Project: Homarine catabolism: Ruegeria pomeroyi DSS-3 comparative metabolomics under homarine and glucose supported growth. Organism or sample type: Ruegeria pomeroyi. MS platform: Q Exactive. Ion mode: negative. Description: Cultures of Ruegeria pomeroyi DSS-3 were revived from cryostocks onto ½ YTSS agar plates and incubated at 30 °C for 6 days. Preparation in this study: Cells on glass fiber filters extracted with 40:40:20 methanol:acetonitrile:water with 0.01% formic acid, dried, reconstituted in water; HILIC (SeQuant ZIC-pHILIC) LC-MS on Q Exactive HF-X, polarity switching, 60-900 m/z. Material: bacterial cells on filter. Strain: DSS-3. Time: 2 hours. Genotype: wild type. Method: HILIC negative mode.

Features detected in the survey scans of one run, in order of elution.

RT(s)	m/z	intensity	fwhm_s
770	226.8221	3.7e4	5
771	61.0261	4.2e4	33
772	156.9956	5.7e4	9
772	61.0096	3.7e4	8
773	61.0165	1.7e5	11
773	61.0359	9.2e4	17
773	61.0030	8.6e4	13
774	122.0347	2.1e5	6
774	107.0239	2.0e5	5
774	66.0085	2.0e5	5
774	125.0345	1.5e5	9
774	71.0126	1.3e5	11
774	108.0192	1.3e5	10
774	149.0459	1.2e5	12
774	111.0188	1.1e5	6
774	202.0727	1.0e5	8
774	108.0555	8.2e4	12
774	150.0299	7.7e4	7
774	139.0503	7.5e4	7
774	135.0553	7.1e4	10
774	72.9919	6.7e4	15
774	183.0669	6.1e4	11
774	138.0299	5.7e4	16
774	140.0455	5.2e4	16
774	129.0294	4.1e4	7
774	72.0079	4.1e4	6
774	191.0569	3.8e4	10
775	103.9978	5.0e4	14
776	89.0231	1.5e5	11
777	259.0225	6.9e4	21
777	156.0558	4.5e4	8
777	61.0039	4.2e4	11
778	300.9043	6.2e4	19
778	165.0773	4.9e4	21
778	110.0429	4.7e4	27
779	482.1021	2.0e5	15
779	188.9387	1.0e5	49
779	234.9321	8.6e4	48
779	144.9745	6.5e4	79
779	322.8861	4.2e4	27
780	118.0399	2.1e5	16
780	166.0535	1.9e5	68
780	133.0590	5.8e4	46
780	216.0887	5.5e4	16
780	89.0133	5.2e4	19
780	164.0456	5.0e4	7
780	225.0889	4.3e4	5
780	240.5473	4.0e4	10
781	152.9854	2.7e5	9
781	214.0807	1.1e5	49
781	187.0619	7.5e4	17
781	216.9214	5.4e4	28
781	504.0844	4.9e4	18
781	210.0781	4.8e4	12
781	244.9057	4.0e4	41
783	122.9664	1.2e5	69
783	483.1051	4.3e4	9
783	146.0543	4.2e4	13
783	311.9016	3.7e4	12
784	61.0359	9.1e4	11
784	313.9310	5.7e4	53
785	227.2014	3.4e4	8
786	100.9844	2.1e5	126
786	235.1212	5.6e4	66
786	425.0809	5.4e4	18
786	156.9541	3.9e4	22
787	289.0330	8.4e4	11
787	84.9894	6.2e4	38
788	90.9701	3.3e5	126
788	228.9315	9.1e4	46
788	61.0051	4.9e4	10
788	234.9213	4.8e4	42
788	100.0028	3.9e4	5
788	246.9296	3.6e4	8
790	166.9565	8.2e4	54
790	80.9156	5.3e4	44
790	157.0112	5.2e4	15
791	204.9127	6.4e4	39
791	228.0696	4.5e4	9
791	67.0289	4.4e4	16
791	139.0503	4.2e4	11
792	107.0239	9.9e4	14
792	61.0090	4.2e4	20
793	164.0819	4.0e4	11
793	95.9749	3.8e4	25
794	132.8667	3.7e4	35
795	61.0172	1.6e5	5
796	156.9956	3.8e4	33
796	72.9918	3.8e4	6
796	118.9409	3.4e4	5
797	294.9036	4.3e4	39
797	178.9332	3.4e4	11
799	180.9574	5.1e4	55
799	129.0294	4.2e4	27
799	129.0546	3.4e4	20
800	159.0667	1.7e5	8
800	175.0618	1.5e5	5
800	162.9592	1.5e5	58
800	172.0620	8.5e4	10
800	190.0729	7.1e4	35
800	164.0457	6.4e4	43
800	216.0885	6.2e4	11
800	222.9145	5.9e4	25
800	200.0938	5.7e4	6
800	165.0773	4.6e4	22
800	138.0299	4.2e4	11
800	89.0133	4.2e4	5
800	108.0385	3.7e4	5
800	228.0887	3.5e4	8
801	110.0429	3.4e4	10
802	61.0255	4.2e4	9
802	228.0695	3.9e4	14
803	100.0028	4.0e4	30
803	157.0112	3.8e4	8
805	123.9785	3.5e4	20
806	95.9749	3.5e4	10
807	61.0166	1.7e5	11
807	140.9646	4.6e4	11
807	216.9214	3.5e4	12
808	110.0348	2.1e5	5
808	189.0775	9.9e4	19
809	107.0432	1.6e5	13
809	137.0346	1.0e5	6
809	111.0188	9.3e4	8
809	177.0774	8.8e4	6
809	173.0824	8.1e4	15
809	225.0889	4.8e4	8
809	210.0782	4.2e4	19
810	362.0510	4.8e4	12
810	116.9586	4.3e4	22
811	183.0135	4.9e4	8
811	189.0401	3.4e4	11
812	61.0014	1.1e5	4
812	389.0179	6.7e4	12
814	200.9857	1.0e5	13
814	158.9431	3.8e4	20
814	366.0385	3.7e4	4
814	129.0546	3.7e4	19
815	65.0132	3.3e5	13
815	65.9973	2.3e5	4
815	124.0505	1.6e5	20
815	108.0191	1.5e5	5
815	125.0345	1.2e5	4
815	90.0085	1.1e5	11
815	173.0459	9.2e4	7
815	152.0457	8.9e4	12
815	76.9868	8.9e4	21
815	94.0286	7.6e4	6
815	160.0507	7.3e4	6
815	108.0385	7.1e4	12
815	160.0619	6.2e4	10
815	161.0823	6.0e4	9
815	139.0503	6.0e4	17
815	94.0034	5.6e4	14
815	216.0887	5.1e4	17
815	135.0302	4.9e4	15
815	201.0774	4.6e4	17
815	191.0933	4.4e4	9
815	162.0777	4.2e4	9
815	171.1382	4.0e4	29
815	71.0126	3.9e4	10
815	204.0887	3.7e4	19
815	156.0559	3.4e4	15
817	173.9862	5.7e4	6
817	184.0620	4.3e4	17
817	126.0298	4.3e4	24
817	164.0821	3.8e4	13
817	135.0665	3.7e4	12
818	259.0223	3.0e5	11
818	214.0805	1.0e5	19
818	107.0371	3.9e4	8
819	275.0886	1.5e5	11
820	135.0554	6.3e4	20
820	82.0479	5.3e4	12
820	132.0291	4.7e4	13
820	196.9283	3.8e4	6
820	191.0568	3.4e4	11
822	199.1699	4.7e4	41
823	527.9578	6.1e4	23
823	263.4754	5.3e4	8
823	200.0937	3.5e4	9
823	118.9504	3.4e4	12
825	505.9884	1.1e5	17
825	61.0367	4.9e4	16
825	61.0054	3.8e4	7
825	244.9058	3.5e4	7
827	168.9627	2.3e5	12
827	105.9347	6.3e4	9
827	112.0140	5.2e4	19
828	150.9697	4.6e4	9
830	224.9059	3.6e4	5
831	78.9578	1.9e5	43
831	159.0667	1.8e5	12
831	111.0552	1.4e5	38
831	158.9337	9.4e4	12
831	113.0345	6.6e4	13
831	174.9461	6.1e4	21
831	116.0341	5.9e4	29
831	402.9949	5.8e4	15
831	742.0680	4.5e4	8
831	226.8205	4.4e4	12
832	116.9274	2.5e5	87
832	122.0348	2.2e5	11
832	138.0663	1.4e5	14
832	149.0459	1.2e5	12
832	134.0713	7.9e4	15
832	140.0455	6.6e4	8
832	108.0385	6.3e4	6
832	110.0428	6.2e4	9
832	164.0821	5.1e4	12
832	61.0259	4.9e4	6
832	216.0888	3.6e4	13
832	221.1543	3.6e4	9
832	110.0236	3.4e4	18
833	194.9053	2.1e5	23
834	149.0082	1.6e5	12
834	87.0075	7.4e4	33
834	95.9749	5.8e4	6
834	473.2830	3.3e4	19
835	61.0187	9.7e4	10
835	184.9849	8.0e4	7
835	166.0613	5.5e4	8
835	98.9655	5.3e4	10
835	108.0555	5.2e4	8
835	271.9248	4.7e4	5
836	110.0348	1.9e5	18
836	409.0012	1.3e5	11
836	348.9025	1.2e5	8
836	97.0395	1.2e5	7
836	336.8589	1.0e5	12
836	67.0289	7.2e4	24
836	283.6373	5.1e4	97
836	76.9868	5.0e4	8
836	139.0503	4.6e4	5
836	191.0192	3.6e4	8
837	74.9926	9.5e4	69
837	238.8912	6.6e4	8
837	115.0057	6.4e4	14
838	213.0735	1.5e5	24
838	175.9362	1.2e5	12
838	61.0031	9.4e4	20
838	171.1381	4.8e4	5
839	61.1154	2.2e5	16
839	176.9329	1.2e5	9
840	218.9048	7.1e4	12
841	89.0232	6.4e4	11
841	152.0344	5.5e4	26
842	131.0352	2.6e5	12
842	157.0510	2.2e5	13
842	90.0086	1.2e5	11
842	172.0621	7.5e4	15
842	187.0619	6.9e4	17
842	72.0079	5.5e4	15
843	275.0885	1.8e5	8
843	667.0649	1.3e5	9
843	528.9506	1.1e5	10
843	134.9149	8.1e4	17
843	157.0113	5.8e4	8
844	238.9445	2.5e5	7
844	97.9788	2.4e5	6
844	139.9730	1.3e5	4
846	226.0540	1.9e5	18
846	95.0239	1.3e5	20
847	61.0166	1.9e5	7
850	236.8834	2.9e5	11
850	226.8175	2.8e5	13
850	215.0738	1.9e5	6
850	214.0802	1.7e5	19
850	61.1154	3.0e5	13
850	213.0732	2.7e5	11
850	87.0440	2.0e5	17
850	95.9509	1.9e5	8
851	123.9757	1.8e5	9
852	176.9967	3.6e5	9
852	97.2067	3.3e5	9
852	100.9590	2.2e5	8
853	74.0235	3.1e5	16
853	152.9166	2.4e5	15
854	97.0085	1.3e5	7
855	136.9391	1.9e5	5
855	73.0283	1.9e5	23
856	110.0348	3.5e5	8
856	118.0399	3.4e5	17
856	121.0509	3.3e5	14
856	254.8943	3.1e5	19
856	111.0552	2.7e5	9
858	117.0182	2.8e5	18
858	61.0167	2.1e5	7
858	115.0753	2.0e5	29
858	101.0595	1.5e5	6
858	134.9149	9.7e4	5
859	147.0667	1.6e5	6
859	63.9994	1.2e5	11
861	154.9647	2.7e5	7
861	611.1447	8.1e4	6
861	284.2677	6.8e4	4
862	175.9362	8.4e4	6
863	409.0012	1.4e5	7
863	176.9329	1.2e5	8
863	141.0004	8.2e4	10
863	528.9510	7.9e4	6
864	61.0170	2.7e5	7
864	264.9426	2.6e5	6
864	98.9478	2.0e5	100
865	252.9147	2.9e5	6
865	348.9029	9.0e4	8
865	271.9252	5.2e4	5
865	225.0889	4.4e4	18
866	78.9578	3.1e5	14
866	166.9743	2.8e5	8
866	61.0012	1.6e5	7
866	244.9522	1.3e5	6
866	136.9391	5.2e4	17
866	115.0025	4.8e4	37
867	111.0076	1.9e5	11
867	336.8588	8.2e4	10
867	216.9183	5.1e4	22
867	354.0613	4.0e4	10
867	184.9847	3.7e4	11
868	146.0449	1.2e5	24
868	238.8910	8.3e4	24
868	132.0292	4.4e4	21
868	94.9918	3.8e4	19
869	214.0803	1.1e5	17
869	149.0082	7.0e4	17
869	174.9461	5.2e4	60
869	358.8406	4.5e4	9
870	133.0132	1.6e5	29
870	193.0234	4.3e4	4
870	473.2827	3.7e4	7
870	78.9177	3.5e4	17
871	119.0603	6.2e4	11
871	95.9749	4.6e4	15
871	165.0773	4.6e4	14
871	210.0780	4.3e4	24
871	154.0613	4.0e4	7
871	208.9343	3.8e4	9
871	135.0665	3.8e4	12
871	159.0303	3.6e4	11
872	260.8734	4.8e4	32
872	101.0345	4.1e4	6
873	237.1243	8.5e4	96
873	236.9117	4.5e4	9
873	68.9945	4.2e4	13
875	155.9460	6.5e4	64
876	84.9894	3.6e4	38
876	129.0295	3.4e4	5
878	129.0183	7.6e4	12
878	228.0887	4.1e4	22
879	189.0398	1.2e5	10
880	100.9844	1.4e5	32
880	214.0803	1.1e5	24
880	115.0057	4.5e4	17
881	173.0084	1.8e5	10
881	158.9337	1.2e5	39
881	141.0005	8.0e4	79
881	85.0282	7.3e4	35
881	152.0344	4.5e4	43
882	93.0194	3.7e4	7
882	203.0933	3.6e4	14
882	179.0567	3.4e4	9
883	213.0736	1.5e5	10
883	82.9597	4.8e4	16
884	210.0590	1.1e5	25
884	157.0112	4.7e4	8
884	61.0260	4.5e4	37
884	61.0266	3.9e4	4
885	66.0085	2.2e5	5
885	111.0188	1.1e5	10
885	69.0081	1.0e5	8
885	173.0824	1.0e5	7
885	190.0728	8.7e4	16
885	96.9836	7.9e4	47
885	152.0456	7.3e4	5
885	116.0243	7.0e4	15
885	138.0299	6.9e4	23
885	116.0342	6.3e4	25
885	165.0772	6.3e4	9
885	191.0933	5.6e4	14
885	151.0614	5.0e4	7
885	89.0133	4.9e4	32
885	85.0395	4.4e4	7
885	104.0242	4.2e4	8
885	100.0028	3.8e4	23
885	226.8158	3.8e4	6
885	151.0505	3.6e4	11
885	160.0619	3.5e4	20
886	215.0737	1.6e5	109
886	90.0085	9.3e4	8
886	272.8833	8.4e4	36
886	161.0824	5.3e4	33
886	61.0044	4.5e4	13
886	146.0543	4.4e4	31
886	112.0029	4.0e4	9
886	185.0823	3.7e4	26
888	224.9060	5.6e4	33
888	482.9617	3.8e4	4
889	175.0241	2.5e5	11
889	61.0167	1.5e5	8
889	310.9022	5.2e4	15
